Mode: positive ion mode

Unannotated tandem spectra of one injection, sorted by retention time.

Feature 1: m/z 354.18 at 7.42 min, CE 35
104.98   31,
127.07   46,
231.05   329,
248.87   160,
301.05   221,
318.29   165,
318.93   1000

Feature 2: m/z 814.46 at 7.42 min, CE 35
574.45   65,
592.44   46,
634.42   52,
652.39   31,
754.49   1000

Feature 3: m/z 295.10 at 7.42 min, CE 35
96.95   107,
114.97   386,
127.03   113,
132.96   64,
144.94   118,
162.96   233,
216.90   42,
222.91   100,
240.77   554,
258.87   1000,
277.05   134

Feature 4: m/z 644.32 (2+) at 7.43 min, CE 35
259.13   62,
294.98   118,
481.31   45,
482.13   51,
563.48   55,
583.74   34,
599.46   49,
612.07   39,
622.33   36,
626.20   248,
652.52   190,
813.89   87,
814.52   1000

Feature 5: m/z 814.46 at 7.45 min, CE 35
574.42   66,
592.43   44,
634.35   52,
652.51   30,
754.43   1000

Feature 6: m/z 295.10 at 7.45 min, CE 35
97.00   97,
115.00   376,
126.94   122,
132.96   67,
145.00   132,
163.00   233,
216.90   44,
222.96   101,
239.23   37,
240.81   520,
258.89   1000,
276.38   38,
277.09   166

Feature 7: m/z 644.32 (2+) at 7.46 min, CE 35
294.95   92,
479.92   111,
481.26   140,
482.38   72,
554.49   95,
561.96   84,
562.85   103,
592.81   65,
610.94   84,
615.18   76,
621.81   91,
625.53   202,
626.46   346,
635.28   144,
652.41   274,
814.46   1000,
979.10   71,
981.35   97

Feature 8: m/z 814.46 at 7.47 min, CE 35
574.42   68,
592.49   43,
634.45   53,
652.52   34,
754.45   1000

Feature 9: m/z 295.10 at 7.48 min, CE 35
96.97   108,
114.99   358,
126.92   106,
132.93   68,
145.06   135,
162.97   218,
216.95   44,
223.04   105,
239.31   34,
240.68   521,
258.94   1000,
276.45   50,
277.09   178

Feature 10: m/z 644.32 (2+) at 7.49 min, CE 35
294.95   62,
400.38   42,
456.91   48,
478.21   58,
482.03   47,
502.15   43,
568.17   76,
569.23   54,
585.87   62,
612.34   88,
620.17   39,
625.60   210,
626.29   278,
627.34   46,
635.68   45,
652.51   310,
814.52   1000,
865.47   43

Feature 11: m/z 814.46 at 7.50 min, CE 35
574.50   63,
592.44   46,
634.33   54,
754.44   1000

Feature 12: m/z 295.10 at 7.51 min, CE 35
97.04   108,
115.07   399,
127.03   121,
132.92   63,
145.06   126,
162.97   249,
217.13   40,
222.93   110,
240.00   131,
240.92   446,
249.22   31,
258.21   123,
258.91   1000,
276.57   95,
277.21   182

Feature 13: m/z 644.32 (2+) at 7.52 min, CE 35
241.97   169,
295.11   266,
433.02   158,
510.10   100,
523.34   277,
524.80   151,
563.81   151,
568.13   135,
585.98   99,
600.04   103,
608.36   115,
613.30   101,
625.47   253,
626.40   426,
627.12   126,
635.44   166,
652.41   264,
814.31   1000

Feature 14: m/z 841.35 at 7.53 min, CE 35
522.35   32,
603.19   37,
626.34   145,
629.26   37,
643.22   46,
647.29   338,
652.34   193,
670.16   75,
679.21   403,
684.14   398,
773.30   53,
791.32   181,
805.22   63,
809.22   1000,
823.17   175

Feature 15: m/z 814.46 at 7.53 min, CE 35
574.46   65,
592.47   44,
634.40   49,
754.45   1000

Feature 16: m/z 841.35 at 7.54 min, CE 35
626.36   66,
627.35   119,
644.26   43,
647.27   149,
648.32   313,
652.21   74,
653.24   167,
671.16   74,
679.41   194,
680.27   311,
684.40   197,
685.35   287,
791.39   42,
792.35   148,
806.26   44,
809.41   310,
810.27   1000,
824.32   128

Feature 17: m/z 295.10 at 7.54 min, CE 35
96.95   127,
114.99   427,
127.02   134,
132.97   69,
145.05   136,
162.94   307,
216.97   67,
223.00   109,
238.93   38,
239.60   34,
240.72   622,
258.40   249,
259.02   1000,
276.53   58,
277.15   274

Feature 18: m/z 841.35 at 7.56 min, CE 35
522.26   48,
603.35   31,
626.32   145,
629.30   41,
643.30   45,
647.21   378,
652.24   195,
670.07   85,
679.20   454,
684.19   414,
773.23   31,
791.33   117,
805.17   41,
809.25   1000,
823.29   85

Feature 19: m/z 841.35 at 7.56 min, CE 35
626.31   66,
627.33   113,
647.33   144,
648.27   286,
652.32   86,
653.25   154,
670.12   42,
671.16   63,
679.18   173,
680.27   370,
684.24   189,
685.22   327,
791.48   41,
792.30   97,
806.22   44,
809.24   283,
810.29   1000,
824.25   78

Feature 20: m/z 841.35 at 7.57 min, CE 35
627.27   105,
628.26   130,
647.24   81,
648.29   279,
649.26   303,
653.31   114,
654.43   190,
679.45   135,
680.30   301,
681.30   387,
684.32   103,
685.25   262,
686.22   348,
793.29   141,
809.73   116,
810.48   631,
811.29   1000,
825.28   78

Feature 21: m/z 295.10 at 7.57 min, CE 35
96.98   121,
114.97   384,
127.04   109,
132.97   57,
145.02   150,
162.93   236,
216.85   42,
222.90   95,
239.03   31,
239.98   99,
240.89   460,
258.86   1000,
276.97   156

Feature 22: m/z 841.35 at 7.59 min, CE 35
464.32   33,
522.29   52,
603.32   40,
626.28   145,
629.25   34,
643.21   55,
647.26   406,
652.25   208,
670.02   85,
679.16   580,
684.16   432,
791.33   131,
805.26   50,
809.20   1000,
823.20   64

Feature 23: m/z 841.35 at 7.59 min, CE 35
522.18   52,
626.32   142,
627.37   41,
643.20   55,
647.26   382,
648.38   145,
652.25   186,
653.35   62,
670.09   84,
679.17   570,
680.32   141,
684.21   474,
685.18   131,
791.29   108,
805.19   52,
809.22   1000,
810.29   350,
823.24   81

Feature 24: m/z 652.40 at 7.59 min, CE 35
545.44   39,
574.46   90,
592.48   1000,
634.34   82

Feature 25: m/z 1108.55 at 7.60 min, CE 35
1030.49   71,
1048.54   1000,
1090.56   90

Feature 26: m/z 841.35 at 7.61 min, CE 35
522.26   50,
626.34   142,
629.19   45,
643.30   58,
647.29   395,
652.20   210,
670.17   84,
679.21   647,
684.22   506,
773.29   36,
791.23   146,
805.12   67,
809.25   1000,
823.26   110

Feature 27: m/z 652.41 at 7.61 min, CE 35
545.37   37,
574.45   82,
592.48   1000,
634.34   78

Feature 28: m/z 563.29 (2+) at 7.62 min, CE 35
295.07   163,
324.89   36,
401.53   73,
434.03   31,
455.54   35,
456.65   87,
475.80   34,
482.59   58,
490.34   207,
503.64   40,
519.07   35,
534.60   46,
542.58   34,
545.23   211,
554.19   36,
554.91   30,
652.39   1000

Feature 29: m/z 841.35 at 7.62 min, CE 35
626.22   142,
647.30   347,
648.26   137,
652.24   206,
653.29   75,
670.06   88,
679.23   532,
680.36   156,
684.16   469,
685.27   151,
773.23   71,
791.30   221,
792.28   92,
805.19   82,
809.27   1000,
810.29   393,
823.21   237,
824.22   103

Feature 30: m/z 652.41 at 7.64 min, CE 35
545.46   35,
574.42   89,
592.46   1000,
634.39   84

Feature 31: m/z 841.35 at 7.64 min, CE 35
522.19   49,
626.35   137,
629.19   45,
643.34   54,
647.24   338,
652.21   231,
666.20   43,
670.11   83,
679.32   579,
684.23   522,
755.24   55,
773.29   135,
787.23   38,
790.73   40,
791.34   329,
805.20   113,
809.27   1000,
823.22   516

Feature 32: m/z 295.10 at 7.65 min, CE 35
96.94   106,
115.08   339,
127.04   115,
133.11   59,
144.98   120,
163.01   239,
216.87   47,
222.94   104,
240.75   519,
258.88   1000,
277.09   111

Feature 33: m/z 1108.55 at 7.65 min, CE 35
1030.57   89,
1048.54   1000,
1090.54   83

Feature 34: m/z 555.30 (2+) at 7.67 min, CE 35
288.98   348,
348.32   274,
365.41   229,
386.49   202,
393.33   193,
394.30   193,
405.47   221,
413.91   305,
459.63   323,
467.32   236,
474.47   1000,
491.27   484,
495.39   203,
511.22   567,
523.46   217,
534.97   231,
537.18   598,
538.60   317

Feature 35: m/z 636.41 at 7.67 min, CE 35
547.29   74,
576.47   1000,
618.48   32

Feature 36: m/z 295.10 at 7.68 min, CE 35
96.94   109,
115.00   349,
126.92   121,
132.84   59,
145.06   120,
162.93   213,
217.05   35,
222.93   91,
240.63   553,
258.89   1000,
277.03   136

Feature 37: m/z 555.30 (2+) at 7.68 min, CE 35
294.94   201,
324.90   78,
393.21   37,
409.00   43,
456.71   120,
465.91   34,
474.38   271,
475.37   61,
537.00   51,
636.42   1000,
637.48   447

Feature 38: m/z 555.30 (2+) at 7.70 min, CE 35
294.90   100,
317.35   72,
324.82   127,
340.43   73,
365.31   104,
393.21   178,
473.60   237,
474.57   277,
491.16   133,
505.96   188,
533.58   103,
537.10   215,
546.27   153,
548.60   77,
619.43   301,
620.23   82,
636.40   1000,
926.17   113

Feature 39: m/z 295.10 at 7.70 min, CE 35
97.06   93,
115.06   346,
126.96   98,
133.03   60,
145.08   123,
162.93   224,
216.92   33,
222.94   89,
239.60   56,
240.78   464,
258.81   1000,
277.01   158

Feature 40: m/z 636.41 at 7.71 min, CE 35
547.24   75,
576.45   1000,
618.49   37

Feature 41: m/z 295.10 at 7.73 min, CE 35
97.06   133,
115.02   416,
127.03   112,
132.95   60,
145.04   159,
162.44   31,
163.04   234,
216.83   50,
222.92   111,
239.48   84,
240.18   106,
240.87   491,
258.33   246,
258.97   1000,
276.49   62,
277.10   202

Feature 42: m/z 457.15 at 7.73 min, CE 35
162.92   64,
173.26   78,
191.22   100,
209.20   47,
259.07   73,
283.12   200,
295.14   1000,
324.84   481,
359.20   60,
367.21   87,
375.03   37,
376.24   81,
403.09   49,
421.10   118,
438.52   113,
439.13   401,
440.50   64,
448.16   94

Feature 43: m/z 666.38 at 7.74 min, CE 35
577.24   35,
606.37   1000,
648.36   79

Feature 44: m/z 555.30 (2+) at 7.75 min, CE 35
289.21   106,
295.04   113,
393.07   265,
456.73   105,
465.45   113,
474.24   631,
506.08   461,
519.27   238,
523.10   88,
537.10   430,
538.64   108,
545.82   113,
546.69   166,
548.89   101,
619.35   378,
636.41   1000,
766.41   97,
913.60   119

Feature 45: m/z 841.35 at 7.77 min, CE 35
522.15   61,
643.34   33,
647.33   251,
652.35   35,
679.17   1000,
684.26   89,
773.29   50,
791.36   73,
809.29   339,
823.24   69

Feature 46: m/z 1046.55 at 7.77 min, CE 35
1028.59   1000,
1029.60   62

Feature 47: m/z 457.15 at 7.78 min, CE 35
191.24   70,
209.12   86,
240.88   47,
283.33   46,
294.30   102,
295.02   1000,
324.94   511,
359.07   73,
366.70   71,
367.32   63,
375.30   48,
376.08   134,
403.09   75,
413.13   88,
420.46   77,
421.33   117,
439.06   560,
447.97   143

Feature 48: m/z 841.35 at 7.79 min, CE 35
522.19   68,
643.32   36,
647.21   246,
679.23   1000,
684.13   44,
773.26   43,
791.35   46,
809.29   244

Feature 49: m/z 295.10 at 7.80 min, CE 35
97.03   105,
114.93   391,
126.99   136,
132.89   64,
145.06   104,
162.99   254,
216.72   57,
222.93   98,
235.17   35,
240.28   368,
241.14   299,
249.16   88,
258.25   124,
258.89   1000,
267.14   49,
276.50   87,
277.15   349

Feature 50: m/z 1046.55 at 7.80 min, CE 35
1028.63   1000,
1029.73   64

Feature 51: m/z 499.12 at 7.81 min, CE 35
145.06   40,
163.08   857,
319.17   1000

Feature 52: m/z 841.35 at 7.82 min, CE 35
522.24   69,
643.21   40,
647.29   233,
679.21   1000,
684.24   31,
773.21   41,
791.30   32,
809.24   223

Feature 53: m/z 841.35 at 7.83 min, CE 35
522.11   61,
523.28   69,
644.27   36,
647.29   178,
648.26   263,
653.17   33,
662.30   31,
679.36   1000,
680.27   974,
684.25   34,
685.26   40,
754.45   130,
774.29   57,
791.31   35,
792.36   52,
809.28   152,
810.31   323,
824.19   46

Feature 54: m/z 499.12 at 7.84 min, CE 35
145.14   44,
163.00   867,
319.11   1000

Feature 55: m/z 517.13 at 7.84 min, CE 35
354.70   49,
435.79   56,
436.42   43,
499.08   1000,
507.86   48

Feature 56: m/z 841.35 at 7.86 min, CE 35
522.32   54,
643.17   34,
647.32   241,
679.18   1000,
684.19   35,
773.31   31,
791.36   37,
809.27   229

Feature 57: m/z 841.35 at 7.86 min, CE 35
522.21   49,
523.21   44,
643.18   31,
644.24   36,
647.21   163,
648.36   201,
679.19   629,
680.14   1000,
684.29   40,
754.53   80,
774.32   40,
792.28   53,
809.29   155,
810.33   253,
824.22   38

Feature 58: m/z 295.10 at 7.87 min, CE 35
97.00   108,
114.95   433,
127.02   126,
132.91   91,
144.98   142,
162.88   277,
216.59   33,
223.02   141,
239.75   142,
240.94   574,
249.22   215,
258.41   289,
259.02   1000,
276.14   47,
277.17   407,
278.06   38

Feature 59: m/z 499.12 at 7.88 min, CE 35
145.13   49,
163.02   906,
319.10   1000

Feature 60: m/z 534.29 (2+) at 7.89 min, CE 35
295.00   131,
325.04   39,
372.37   40,
432.25   126,
452.90   48,
456.58   98,
516.13   51,
525.06   90,
526.03   90,
593.68   89,
594.36   1000
